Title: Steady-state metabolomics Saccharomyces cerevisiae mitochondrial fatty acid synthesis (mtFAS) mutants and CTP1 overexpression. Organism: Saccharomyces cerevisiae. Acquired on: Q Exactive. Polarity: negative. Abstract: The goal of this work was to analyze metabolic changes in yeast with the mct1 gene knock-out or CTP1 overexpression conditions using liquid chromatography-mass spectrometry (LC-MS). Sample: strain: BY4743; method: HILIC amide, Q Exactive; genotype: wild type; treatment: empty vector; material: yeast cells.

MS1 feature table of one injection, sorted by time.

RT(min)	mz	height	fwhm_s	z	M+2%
1.49	199.063	4.8e6	2	-	-
1.49	264.100	4.8e6	4	-	-
1.49	222.078	4.7e6	2	-	-
1.49	249.089	4.6e6	2	-	-
1.49	266.116	4.6e6	2	-	-
1.49	212.058	4.5e6	2	-	-
1.49	226.073	4.5e6	2	-	-
1.49	241.084	4.3e6	2	-	-
1.50	134.036	2.5e7	3	-	-
1.50	147.068	2.2e7	2	-	-
1.50	116.026	2.1e7	2	-	-
1.50	198.079	2.1e7	2	-	-
1.50	89.015	1.4e7	2	1	-
1.50	183.068	1.4e7	2	1	10
1.50	169.052	1.2e7	2	-	-
1.50	173.047	1.2e7	3	-	-
1.50	160.052	1.0e7	2	-	-
1.50	119.025	9.1e6	2	-	-
1.50	199.074	6.8e6	2	-	-
1.50	117.021	6.7e6	2	-	-
1.50	200.058	6.3e6	2	-	-
1.50	228.089	5.7e6	2	-	-
1.50	104.026	5.3e6	1	-	-
1.50	138.067	5.0e6	2	-	-
1.50	146.055	4.9e6	2	-	-
1.50	190.074	4.8e6	4	-	-
1.50	195.068	4.7e6	2	-	-
1.50	172.052	4.6e6	2	-	-
1.50	243.100	4.5e6	2	-	-
1.50	313.164	1.1e7	6	1	-
1.51	134.895	4.8e6	4	-	-
1.51	258.035	6.2e6	5	2	-
1.51	483.300	5.1e6	4	1	-
1.52	653.302	1.9e7	4	-	-
1.52	323.169	4.7e6	4	-	-
1.54	82.030	6.3e6	4	-	-
1.54	81.046	4.6e6	4	-	-
1.55	106.045	4.5e6	3	-	-
1.56	307.158	1.2e7	4	1	-
1.56	654.305	7.0e6	4	1	-
